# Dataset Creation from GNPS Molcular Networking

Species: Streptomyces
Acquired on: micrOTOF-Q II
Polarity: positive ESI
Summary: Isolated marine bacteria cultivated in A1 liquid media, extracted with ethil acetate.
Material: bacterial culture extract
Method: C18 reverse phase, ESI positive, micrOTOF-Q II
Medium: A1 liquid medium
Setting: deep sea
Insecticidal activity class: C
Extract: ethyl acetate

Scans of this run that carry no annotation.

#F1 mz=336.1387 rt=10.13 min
ms2 = [
    (130.064, 100),
    (147.091, 78),
    (277.095, 58),
    (144.080, 30),
    (278.100, 17),
    (336.139, 14),
    (118.060, 14),
    (132.067, 13),
    (131.065, 12),
    (117.067, 10)
]

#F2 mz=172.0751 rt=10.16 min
ms2 = [
    (102.044, 100),
    (129.053, 25),
    (103.049, 24),
    (115.055, 16),
    (130.067, 14),
    (144.087, 9),
    (104.053, 8),
    (91.047, 5),
    (131.054, 4),
    (128.052, 3)
]

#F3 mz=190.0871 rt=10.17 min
ms2 = [
    (102.047, 100),
    (118.061, 50),
    (129.056, 44),
    (95.085, 36),
    (116.053, 36),
    (117.090, 36),
    (95.029, 32),
    (107.053, 31),
    (105.061, 28),
    (130.155, 27)
]

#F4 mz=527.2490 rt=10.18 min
ms2 = [
    (264.127, 100),
    (265.127, 11),
    (525.182, 10),
    (266.137, 5),
    (196.066, 5),
    (295.177, 4),
    (285.108, 4)
]

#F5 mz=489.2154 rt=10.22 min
ms2 = [
    (264.126, 100),
    (278.105, 73),
    (487.178, 23),
    (277.098, 18),
    (259.086, 17),
    (265.133, 16),
    (279.108, 13),
    (447.173, 11),
    (133.085, 10),
    (472.152, 10)
]

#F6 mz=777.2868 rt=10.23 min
ms2 = [
    (264.129, 100),
    (278.107, 24),
    (361.121, 19),
    (409.168, 12),
    (325.109, 9),
    (265.150, 9),
    (644.199, 9),
    (279.097, 9),
    (367.100, 9),
    (492.205, 8)
]

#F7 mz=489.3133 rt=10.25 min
ms2 = [
    (264.129, 100),
    (278.107, 84),
    (359.172, 74),
    (277.093, 39),
    (471.218, 31),
    (265.129, 28),
    (487.178, 26),
    (133.081, 25),
    (279.107, 22),
    (469.168, 14)
]

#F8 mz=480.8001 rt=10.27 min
ms2 = [
    (479.204, 100),
    (445.165, 58),
    (478.158, 32),
    (277.105, 21),
    (284.094, 17),
    (278.104, 16),
    (314.103, 16),
    (325.111, 14),
    (294.109, 14),
    (446.161, 14)
]

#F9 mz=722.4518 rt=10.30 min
ms2 = [
    (722.448, 100),
    (704.430, 3),
    (705.440, 2),
    (98.095, 1),
    (124.109, 1),
    (109.099, 1),
    (560.393, 1),
    (114.091, 1),
    (720.222, 1),
    (720.420, 1)
]

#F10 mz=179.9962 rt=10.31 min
ms2 = [
    (95.057, 100),
    (109.014, 43),
    (109.067, 42),
    (139.083, 35),
    (94.991, 27),
    (138.078, 25),
    (118.063, 22),
    (125.068, 22),
    (94.058, 21),
    (111.099, 17)
]

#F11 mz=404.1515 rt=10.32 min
ms2 = [
    (294.113, 100),
    (386.137, 38),
    (143.072, 19),
    (295.117, 17),
    (387.147, 10),
    (402.161, 10),
    (317.119, 8),
    (279.101, 7),
    (340.130, 6),
    (266.088, 5)
]

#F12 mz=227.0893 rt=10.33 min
ms2 = [
    (140.049, 100),
    (185.074, 14),
    (141.052, 14),
    (167.061, 13),
    (113.037, 9),
    (166.053, 3)
]

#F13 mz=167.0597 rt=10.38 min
ms2 = [
    (106.071, 100),
    (113.037, 38),
    (105.069, 35),
    (140.064, 32),
    (114.038, 12),
    (141.058, 11),
    (103.062, 10),
    (97.079, 9),
    (109.066, 9),
    (112.021, 9)
]

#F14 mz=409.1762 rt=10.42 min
ms2 = [
    (278.105, 100),
    (409.174, 90),
    (279.110, 25),
    (129.057, 13),
    (260.097, 7),
    (155.059, 7),
    (259.085, 7),
    (130.061, 6),
    (365.145, 5),
    (274.087, 4)
]

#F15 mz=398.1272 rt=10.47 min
ms2 = [
    (398.128, 100),
    (396.115, 19),
    (381.124, 11),
    (368.118, 9),
    (260.088, 4),
    (380.127, 4),
    (369.119, 4),
    (343.118, 4),
    (382.132, 3),
    (370.124, 3)
]

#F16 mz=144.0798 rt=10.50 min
ms2 = [
    (113.029, 100),
    (144.077, 84),
    (115.048, 65),
    (142.079, 48),
    (103.046, 29),
    (117.052, 25),
    (128.050, 15),
    (112.017, 6)
]

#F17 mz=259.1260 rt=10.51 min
ms2 = [
    (259.123, 100),
    (154.064, 19),
    (155.063, 7),
    (91.050, 6),
    (115.054, 3),
    (108.043, 3),
    (127.052, 3),
    (120.046, 2),
    (181.080, 2),
    (128.052, 2)
]

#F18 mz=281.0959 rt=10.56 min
ms2 = [
    (281.093, 100),
    (263.080, 46),
    (116.047, 13),
    (120.041, 11),
    (264.084, 9),
    (262.073, 5),
    (144.047, 3),
    (105.036, 2),
    (130.061, 2),
    (279.094, 2)
]

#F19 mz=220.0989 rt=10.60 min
ms2 = [
    (117.056, 100),
    (115.053, 71),
    (128.061, 50),
    (118.054, 42),
    (130.060, 38),
    (129.058, 37),
    (116.048, 34),
    (104.062, 31),
    (131.063, 31),
    (103.053, 27)
]

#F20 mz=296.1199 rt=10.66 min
ms2 = [
    (296.117, 100),
    (294.104, 18),
    (115.053, 8),
    (281.099, 7),
    (269.104, 4),
    (280.101, 4),
    (116.056, 2),
    (282.106, 2),
    (268.102, 2),
    (130.057, 2)
]

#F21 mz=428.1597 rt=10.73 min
ms2 = [
    (274.085, 100),
    (275.096, 27),
    (291.114, 20),
    (426.296, 20),
    (426.191, 19),
    (412.322, 15),
    (98.095, 12),
    (292.122, 12),
    (282.077, 11),
    (276.092, 10)
]

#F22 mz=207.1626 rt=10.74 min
ms2 = [
    (89.057, 100),
    (123.063, 44),
    (117.053, 40),
    (107.064, 39),
    (104.070, 23),
    (121.042, 22),
    (176.029, 4)
]

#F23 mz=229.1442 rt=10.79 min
ms2 = [
    (129.051, 100),
    (140.050, 35),
    (115.067, 35),
    (103.043, 33),
    (153.060, 25),
    (142.059, 24),
    (116.055, 24),
    (97.005, 22),
    (155.058, 20),
    (102.043, 19)
]

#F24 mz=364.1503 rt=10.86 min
ms2 = [
    (292.096, 100),
    (364.154, 91),
    (293.100, 20),
    (274.086, 17),
    (121.027, 7),
    (130.064, 6),
    (246.091, 4),
    (275.088, 4),
    (154.067, 3)
]

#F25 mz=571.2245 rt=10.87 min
ms2 = [
    (288.112, 100),
    (284.110, 19),
    (289.115, 15),
    (130.067, 14),
    (285.124, 8),
    (569.208, 5),
    (270.100, 5),
    (260.113, 5),
    (297.202, 4),
    (295.187, 3)
]

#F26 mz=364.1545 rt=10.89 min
ms2 = [
    (292.096, 100),
    (364.154, 93),
    (293.101, 20),
    (274.085, 17),
    (121.027, 11),
    (130.063, 9),
    (154.064, 6),
    (246.092, 5),
    (144.079, 4)
]

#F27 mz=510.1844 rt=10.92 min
ms2 = [
    (510.182, 100),
    (130.065, 24),
    (381.125, 14),
    (508.168, 11),
    (363.116, 7),
    (131.067, 3),
    (382.123, 2),
    (492.164, 2),
    (364.118, 2),
    (281.111, 2)
]

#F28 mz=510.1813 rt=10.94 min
ms2 = [
    (510.181, 100),
    (130.064, 32),
    (381.121, 14),
    (363.114, 11),
    (508.167, 11),
    (382.128, 3),
    (131.069, 3),
    (492.164, 3),
    (281.109, 3),
    (364.115, 3)
]

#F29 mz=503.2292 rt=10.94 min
ms2 = [
    (278.105, 100),
    (277.097, 45),
    (373.189, 42),
    (259.087, 15),
    (279.110, 15),
    (260.094, 13),
    (129.056, 11),
    (485.236, 11),
    (501.174, 8),
    (374.195, 8)
]

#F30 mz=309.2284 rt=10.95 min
ms2 = [
    (307.112, 100),
    (279.158, 49),
    (117.085, 33),
    (293.077, 30),
    (116.054, 30),
    (265.066, 30),
    (130.064, 29),
    (123.087, 29),
    (275.094, 29),
    (129.053, 29)
]

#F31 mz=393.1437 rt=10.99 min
ms2 = [
    (278.105, 100),
    (279.106, 20),
    (129.057, 18),
    (155.061, 16),
    (133.052, 8),
    (260.094, 7),
    (259.089, 5),
    (304.119, 3)
]

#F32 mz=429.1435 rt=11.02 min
ms2 = [
    (278.105, 100),
    (427.165, 30),
    (285.128, 29),
    (279.109, 23),
    (292.104, 14),
    (270.108, 14),
    (293.109, 14),
    (155.059, 14),
    (98.094, 13),
    (427.300, 11)
]

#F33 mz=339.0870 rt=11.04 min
ms2 = [
    (298.098, 100),
    (339.089, 33),
    (296.157, 12),
    (292.091, 11),
    (337.155, 8),
    (322.098, 7),
    (323.112, 7),
    (280.086, 6),
    (279.103, 5),
    (271.085, 5)
]

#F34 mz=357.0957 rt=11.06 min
ms2 = [
    (339.086, 100),
    (110.939, 98),
    (340.089, 18),
    (341.085, 15),
    (107.991, 13),
    (138.971, 13),
    (292.087, 9),
    (112.933, 7),
    (100.071, 6),
    (115.083, 5)
]

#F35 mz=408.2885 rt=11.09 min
ms2 = [
    (408.289, 100),
    (120.079, 13),
    (121.086, 4),
    (134.098, 2),
    (122.091, 2),
    (105.070, 1),
    (162.093, 1),
    (143.082, 1),
    (131.083, 1),
    (119.082, 1)
]

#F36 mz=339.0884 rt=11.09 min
ms2 = [
    (298.096, 100),
    (321.086, 63),
    (303.077, 22),
    (322.093, 14),
    (275.082, 5),
    (304.084, 5),
    (280.085, 4),
    (271.085, 4),
    (299.103, 4),
    (247.081, 4)
]

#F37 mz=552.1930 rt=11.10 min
ms2 = [
    (552.190, 100),
    (306.110, 9),
    (248.109, 5),
    (534.177, 3),
    (130.063, 3),
    (277.098, 3),
    (307.113, 3),
    (550.192, 2),
    (549.187, 2),
    (249.104, 2)
]

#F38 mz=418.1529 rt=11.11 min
ms2 = [
    (418.155, 100),
    (416.351, 44),
    (400.144, 23),
    (275.081, 12),
    (128.048, 11),
    (401.147, 7),
    (98.093, 6),
    (276.086, 3),
    (129.050, 3),
    (255.093, 3)
]

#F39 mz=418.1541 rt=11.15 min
ms2 = [
    (418.155, 100),
    (416.348, 33),
    (400.144, 22),
    (275.080, 15),
    (128.050, 8),
    (401.149, 5),
    (98.094, 5),
    (255.090, 3),
    (276.084, 3),
    (281.104, 2)
]

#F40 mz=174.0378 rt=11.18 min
ms2 = [
    (103.052, 100),
    (130.065, 92),
    (120.000, 52),
    (102.042, 34),
    (114.040, 31),
    (89.035, 29),
    (129.058, 28),
    (146.060, 28),
    (134.019, 25),
    (111.076, 20)
]

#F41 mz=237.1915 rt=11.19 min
ms2 = [
    (132.045, 100),
    (105.039, 40),
    (104.048, 25),
    (107.084, 18),
    (127.108, 17),
    (150.055, 15),
    (133.105, 12),
    (109.065, 12),
    (106.066, 11),
    (91.050, 10)
]

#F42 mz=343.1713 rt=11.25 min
ms2 = [
    (341.106, 100),
    (298.100, 53),
    (147.096, 26),
    (120.040, 17),
    (299.104, 17),
    (323.111, 15),
    (325.121, 13),
    (130.072, 11),
    (132.044, 11),
    (300.109, 10)
]

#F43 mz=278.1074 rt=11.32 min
ms2 = [
    (278.106, 100),
    (260.093, 79),
    (129.056, 72),
    (130.063, 36),
    (155.062, 32),
    (259.085, 28),
    (102.042, 27),
    (103.051, 20),
    (133.051, 19),
    (147.093, 14)
]

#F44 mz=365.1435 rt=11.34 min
ms2 = [
    (278.105, 100),
    (129.055, 21),
    (279.108, 18),
    (155.062, 18),
    (133.051, 9),
    (260.095, 8),
    (259.086, 5)
]

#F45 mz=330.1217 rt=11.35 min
ms2 = [
    (330.124, 100),
    (270.101, 31),
    (271.110, 22),
    (284.118, 7),
    (256.087, 5),
    (272.113, 5),
    (269.092, 4),
    (285.117, 2),
    (257.096, 2),
    (130.065, 1)
]

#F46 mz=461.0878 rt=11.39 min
ms2 = [
    (301.040, 100),
    (288.016, 72),
    (446.187, 70),
    (278.101, 58),
    (375.189, 35),
    (459.172, 33),
    (348.040, 32),
    (350.047, 30),
    (259.141, 24),
    (318.084, 22)
]

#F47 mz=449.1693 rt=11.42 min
ms2 = [
    (449.170, 100),
    (273.101, 56),
    (272.095, 32),
    (317.094, 25),
    (377.110, 24),
    (299.080, 15),
    (274.098, 15),
    (271.091, 12),
    (255.087, 8),
    (447.195, 6)
]

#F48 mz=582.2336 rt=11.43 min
ms2 = [
    (316.130, 100),
    (445.184, 78),
    (299.104, 31),
    (446.193, 23),
    (273.101, 23),
    (301.098, 18),
    (281.096, 18),
    (298.117, 14),
    (317.135, 12),
    (130.059, 12)
]

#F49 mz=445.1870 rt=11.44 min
ms2 = [
    (443.181, 100),
    (278.106, 68),
    (273.096, 42),
    (130.066, 41),
    (425.112, 31),
    (306.103, 29),
    (331.095, 28),
    (386.125, 27),
    (426.184, 26),
    (383.101, 26)
]

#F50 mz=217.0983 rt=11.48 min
ms2 = [
    (115.052, 100),
    (117.060, 72),
    (120.078, 58),
    (128.063, 46),
    (105.048, 45),
    (102.042, 41),
    (103.052, 38),
    (118.064, 38),
    (130.059, 36),
    (154.068, 34)
]

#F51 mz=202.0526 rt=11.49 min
ms2 = [
    (105.060, 100),
    (102.045, 95),
    (95.051, 80),
    (133.051, 44),
    (129.040, 43),
    (116.055, 42),
    (114.047, 39),
    (130.057, 38),
    (120.035, 37),
    (115.044, 34)
]

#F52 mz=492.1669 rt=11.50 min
ms2 = [
    (277.097, 100),
    (259.087, 59),
    (278.104, 23),
    (492.171, 16),
    (273.101, 15),
    (279.106, 14),
    (260.091, 9),
    (490.200, 7),
    (130.055, 7),
    (274.097, 7)
]

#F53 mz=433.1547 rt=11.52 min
ms2 = [
    (433.155, 100),
    (130.064, 18),
    (248.109, 6),
    (154.065, 3),
    (283.120, 2),
    (131.065, 2),
    (158.062, 2),
    (431.318, 1),
    (249.111, 1),
    (278.108, 1)
]

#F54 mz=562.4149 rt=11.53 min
ms2 = [
    (560.392, 100),
    (98.093, 12),
    (298.134, 7),
    (273.100, 4),
    (560.218, 4)
]

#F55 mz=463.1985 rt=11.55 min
ms2 = [
    (446.193, 100),
    (375.188, 77),
    (461.177, 44),
    (314.103, 42),
    (268.105, 39),
    (327.119, 32),
    (259.134, 31),
    (329.101, 30),
    (445.180, 28),
    (296.100, 27)
]

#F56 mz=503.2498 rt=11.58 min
ms2 = [
    (373.189, 100),
    (485.241, 35),
    (278.101, 22),
    (374.192, 17),
    (277.098, 9),
    (486.243, 9),
    (102.034, 8),
    (259.086, 5),
    (375.183, 5),
    (279.105, 4)
]

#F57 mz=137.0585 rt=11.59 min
ms2 = [
    (120.043, 100),
    (92.046, 75),
    (92.820, 6)
]

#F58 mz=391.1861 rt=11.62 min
ms2 = [
    (391.186, 100),
    (120.078, 28),
    (373.174, 27),
    (257.129, 11),
    (121.088, 6),
    (258.130, 6),
    (389.143, 5),
    (278.105, 5),
    (122.092, 4),
    (374.172, 4)
]

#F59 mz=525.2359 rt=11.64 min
ms2 = [
    (525.231, 100),
    (523.201, 11),
    (277.098, 8),
    (441.140, 7),
    (259.083, 5),
    (304.117, 5),
    (278.105, 4),
    (494.167, 4),
    (273.114, 3),
    (392.147, 3)
]

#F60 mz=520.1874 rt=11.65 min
ms2 = [
    (520.188, 100),
    (518.192, 53),
    (517.186, 41),
    (343.101, 31),
    (325.101, 19),
    (278.107, 18),
    (383.153, 16),
    (297.101, 14),
    (340.114, 14),
    (320.092, 13)
]

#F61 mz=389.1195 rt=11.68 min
ms2 = [
    (373.173, 100),
    (387.147, 58),
    (130.066, 57),
    (370.182, 57),
    (273.115, 55),
    (278.103, 50),
    (120.076, 49),
    (271.127, 47),
    (342.178, 43),
    (257.127, 42)
]

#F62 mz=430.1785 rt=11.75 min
ms2 = [
    (430.175, 100),
    (428.317, 96),
    (130.064, 69),
    (277.100, 53),
    (278.105, 40),
    (248.105, 36),
    (352.143, 29),
    (276.109, 25),
    (283.110, 22),
    (259.091, 14)
]

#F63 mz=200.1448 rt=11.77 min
ms2 = [
    (115.051, 100),
    (143.068, 49),
    (144.073, 31),
    (117.062, 29),
    (142.061, 25),
    (116.057, 22),
    (107.073, 21),
    (123.117, 14),
    (102.043, 12),
    (184.065, 12)
]

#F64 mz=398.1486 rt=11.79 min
ms2 = [
    (398.152, 100),
    (297.123, 15),
    (296.116, 14),
    (396.181, 13),
    (298.123, 8),
    (262.107, 6),
    (379.132, 6),
    (326.133, 6),
    (380.143, 6),
    (275.085, 5)
]

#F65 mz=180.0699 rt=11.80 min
ms2 = [
    (105.069, 100),
    (103.051, 39),
    (106.077, 18),
    (121.064, 17),
    (107.065, 9),
    (122.089, 9),
    (91.057, 7),
    (133.053, 5),
    (89.034, 5),
    (100.078, 5)
]

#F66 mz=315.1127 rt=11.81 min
ms2 = [
    (315.112, 100),
    (273.102, 24),
    (272.091, 10),
    (271.089, 9),
    (256.102, 5),
    (274.105, 5),
    (255.093, 5),
    (143.069, 3),
    (115.052, 2),
    (257.105, 2)
]

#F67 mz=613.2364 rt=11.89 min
ms2 = [
    (441.169, 100),
    (613.231, 62),
    (413.175, 58),
    (442.173, 34),
    (414.180, 14),
    (423.158, 11),
    (443.172, 8),
    (424.168, 6),
    (284.116, 6),
    (295.118, 5)
]

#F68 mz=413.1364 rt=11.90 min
ms2 = [
    (411.306, 100),
    (396.327, 25),
    (98.093, 17),
    (276.101, 14),
    (410.303, 13),
    (397.326, 7),
    (143.074, 5),
    (277.102, 4),
    (398.336, 4),
    (99.096, 3)
]

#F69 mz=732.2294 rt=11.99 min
ms2 = [
    (732.222, 100),
    (331.112, 16),
    (501.164, 14),
    (545.161, 12),
    (458.157, 11),
    (546.153, 7),
    (440.131, 7),
    (502.168, 7),
    (278.104, 7),
    (275.082, 6)
]

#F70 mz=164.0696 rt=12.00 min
ms2 = [
    (105.071, 100),
    (106.076, 22),
    (103.051, 11),
    (119.080, 5),
    (121.095, 4)
]

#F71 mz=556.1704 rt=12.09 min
ms2 = [
    (278.104, 100),
    (277.097, 55),
    (259.088, 19),
    (279.116, 14),
    (260.097, 10),
    (554.210, 8),
    (130.064, 5),
    (295.179, 5),
    (310.134, 3),
    (312.131, 3)
]

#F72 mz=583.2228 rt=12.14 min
ms2 = [
    (317.116, 100),
    (446.168, 99),
    (301.096, 42),
    (299.102, 41),
    (447.173, 32),
    (293.089, 31),
    (318.118, 20),
    (281.093, 18),
    (300.102, 14),
    (581.222, 13)
]

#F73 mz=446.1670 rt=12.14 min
ms2 = [
    (444.170, 100),
    (259.087, 12),
    (446.162, 11),
    (281.103, 10),
    (130.061, 9),
    (315.116, 7),
    (307.124, 6),
    (289.104, 6),
    (278.095, 4),
    (283.113, 4)
]

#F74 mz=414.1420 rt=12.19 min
ms2 = [
    (278.102, 100),
    (277.096, 54),
    (412.317, 44),
    (98.093, 34),
    (279.109, 21),
    (285.090, 13),
    (382.316, 7),
    (259.093, 6),
    (267.091, 6),
    (299.118, 5)
]

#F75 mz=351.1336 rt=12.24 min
ms2 = [
    (278.103, 100),
    (351.136, 70),
    (279.106, 22),
    (130.060, 11),
    (129.058, 11),
    (260.094, 11),
    (133.056, 10),
    (259.083, 7),
    (332.140, 7),
    (261.099, 6)
]

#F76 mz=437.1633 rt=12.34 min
ms2 = [
    (300.113, 100),
    (301.114, 20),
    (299.105, 13),
    (272.117, 7),
    (283.107, 7),
    (273.110, 5),
    (278.104, 4),
    (298.102, 4),
    (271.117, 4)
]

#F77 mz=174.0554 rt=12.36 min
ms2 = [
    (103.049, 100),
    (102.040, 36),
    (100.013, 36),
    (133.070, 36),
    (128.046, 30),
    (113.019, 20)
]

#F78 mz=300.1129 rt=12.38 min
ms2 = [
    (300.112, 100),
    (130.067, 29),
    (272.114, 7),
    (103.048, 6),
    (116.051, 4),
    (131.064, 4),
    (143.070, 3),
    (128.053, 2),
    (104.051, 2),
    (117.061, 2)
]

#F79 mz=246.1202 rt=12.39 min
ms2 = [
    (130.063, 100),
    (103.051, 57),
    (146.061, 40),
    (174.059, 28),
    (128.045, 22),
    (131.066, 15),
    (118.064, 15),
    (104.051, 13),
    (129.052, 12),
    (102.047, 11)
]

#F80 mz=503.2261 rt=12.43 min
ms2 = [
    (278.104, 100),
    (277.099, 48),
    (259.083, 29),
    (279.105, 29),
    (501.202, 17),
    (366.162, 14),
    (129.057, 14),
    (155.062, 13),
    (488.176, 11),
    (500.220, 10)
]

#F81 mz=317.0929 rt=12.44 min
ms2 = [
    (317.096, 100),
    (130.063, 29),
    (301.099, 15),
    (299.110, 7),
    (273.110, 7),
    (131.066, 7),
    (300.118, 5),
    (133.047, 4),
    (271.113, 4),
    (274.111, 4)
]

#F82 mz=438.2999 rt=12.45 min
ms2 = [
    (438.298, 100),
    (300.113, 36),
    (299.098, 11),
    (392.260, 10),
    (301.114, 10),
    (406.277, 10),
    (408.259, 6),
    (350.118, 6),
    (423.136, 5),
    (420.284, 5)
]

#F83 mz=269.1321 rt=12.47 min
ms2 = [
    (255.107, 100),
    (258.114, 75),
    (115.056, 69),
    (117.053, 60),
    (182.093, 56),
    (130.064, 52),
    (105.066, 46),
    (253.176, 41),
    (227.135, 35),
    (93.063, 35)
]

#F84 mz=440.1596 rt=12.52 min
ms2 = [
    (440.160, 100),
    (308.117, 100),
    (438.290, 40),
    (309.118, 14),
    (310.114, 6),
    (437.286, 5),
    (294.163, 4),
    (278.111, 4),
    (380.130, 3)
]

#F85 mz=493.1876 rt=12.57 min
ms2 = [
    (278.106, 100),
    (279.107, 16),
    (129.057, 15),
    (155.060, 13),
    (260.094, 8),
    (133.051, 8),
    (259.086, 7),
    (277.099, 7)
]

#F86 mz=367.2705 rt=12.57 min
ms2 = [
    (365.198, 100),
    (349.116, 84),
    (317.088, 74),
    (347.159, 73),
    (278.118, 65),
    (324.157, 60),
    (303.111, 57),
    (297.130, 56),
    (331.089, 56),
    (104.041, 55)
]

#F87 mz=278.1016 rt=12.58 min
ms2 = [
    (126.036, 100),
    (99.022, 26),
    (97.005, 10),
    (113.032, 10),
    (98.002, 10),
    (127.036, 9),
    (260.095, 6),
    (105.044, 4),
    (112.019, 4),
    (107.048, 4)
]

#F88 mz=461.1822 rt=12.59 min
ms2 = [
    (324.123, 100),
    (325.127, 21),
    (266.079, 18),
    (461.180, 14),
    (294.076, 11),
    (332.112, 9),
    (310.111, 7),
    (309.102, 5),
    (143.075, 5),
    (130.065, 4)
]

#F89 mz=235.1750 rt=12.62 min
ms2 = [
    (105.070, 100),
    (106.994, 86),
    (119.084, 54),
    (91.046, 40),
    (100.070, 23),
    (117.060, 22),
    (109.093, 22),
    (115.043, 20),
    (106.070, 19),
    (155.061, 17)
]

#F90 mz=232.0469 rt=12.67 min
ms2 = [
    (105.068, 100),
    (103.042, 63),
    (91.052, 48),
    (121.092, 45),
    (149.081, 40),
    (129.054, 37),
    (119.074, 31),
    (130.071, 26),
    (111.107, 22),
    (126.029, 20)
]

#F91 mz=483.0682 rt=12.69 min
ms2 = [
    (371.028, 100),
    (372.030, 21),
    (445.137, 14),
    (356.004, 13),
    (373.026, 12),
    (481.189, 12),
    (463.139, 12),
    (281.110, 9),
    (370.032, 8),
    (129.056, 8)
]

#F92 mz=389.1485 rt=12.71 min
ms2 = [
    (278.106, 100),
    (279.108, 22),
    (155.061, 17),
    (129.056, 17),
    (133.051, 10),
    (260.094, 8),
    (259.085, 7),
    (277.097, 5),
    (130.059, 4)
]

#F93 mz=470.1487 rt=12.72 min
ms2 = [
    (470.148, 100),
    (450.143, 33),
    (468.157, 32),
    (451.149, 15),
    (128.047, 13),
    (269.105, 11),
    (432.134, 8),
    (297.110, 8),
    (452.140, 8),
    (263.080, 7)
]

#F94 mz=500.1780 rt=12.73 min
ms2 = [
    (302.107, 100),
    (363.131, 90),
    (301.096, 52),
    (345.121, 45),
    (256.098, 40),
    (288.090, 39),
    (364.146, 38),
    (278.104, 25),
    (303.112, 17),
    (255.091, 14)
]

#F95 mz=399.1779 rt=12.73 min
ms2 = [
    (399.173, 100),
    (253.101, 95),
    (397.325, 87),
    (278.108, 35),
    (98.091, 33),
    (322.186, 31),
    (279.100, 27),
    (167.060, 25),
    (105.066, 22),
    (266.077, 20)
]

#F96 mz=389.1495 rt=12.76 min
ms2 = [
    (278.106, 100),
    (129.056, 37),
    (155.062, 33),
    (279.107, 24),
    (133.051, 15),
    (260.095, 10),
    (259.085, 7),
    (130.060, 5),
    (277.097, 4),
    (156.066, 3)
]

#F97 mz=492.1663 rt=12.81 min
ms2 = [
    (278.105, 100),
    (277.098, 68),
    (346.119, 47),
    (279.110, 34),
    (259.087, 30),
    (492.165, 18),
    (129.055, 17),
    (142.065, 14),
    (155.061, 14),
    (130.062, 13)
]

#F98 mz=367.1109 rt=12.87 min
ms2 = [
    (333.087, 100),
    (315.076, 68),
    (130.029, 32),
    (351.101, 23),
    (287.080, 21),
    (365.212, 12),
    (144.077, 11),
    (120.044, 10),
    (289.101, 9),
    (277.099, 8)
]

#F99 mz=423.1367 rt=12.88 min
ms2 = [
    (423.137, 100),
    (278.104, 71),
    (387.110, 43),
    (405.122, 32),
    (279.107, 15),
    (388.116, 14),
    (258.092, 12),
    (292.120, 9),
    (133.050, 8),
    (129.055, 8)
]

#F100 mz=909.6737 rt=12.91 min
ms2 = [
    (399.345, 100),
    (398.341, 67),
    (400.349, 46),
    (401.353, 5)
]
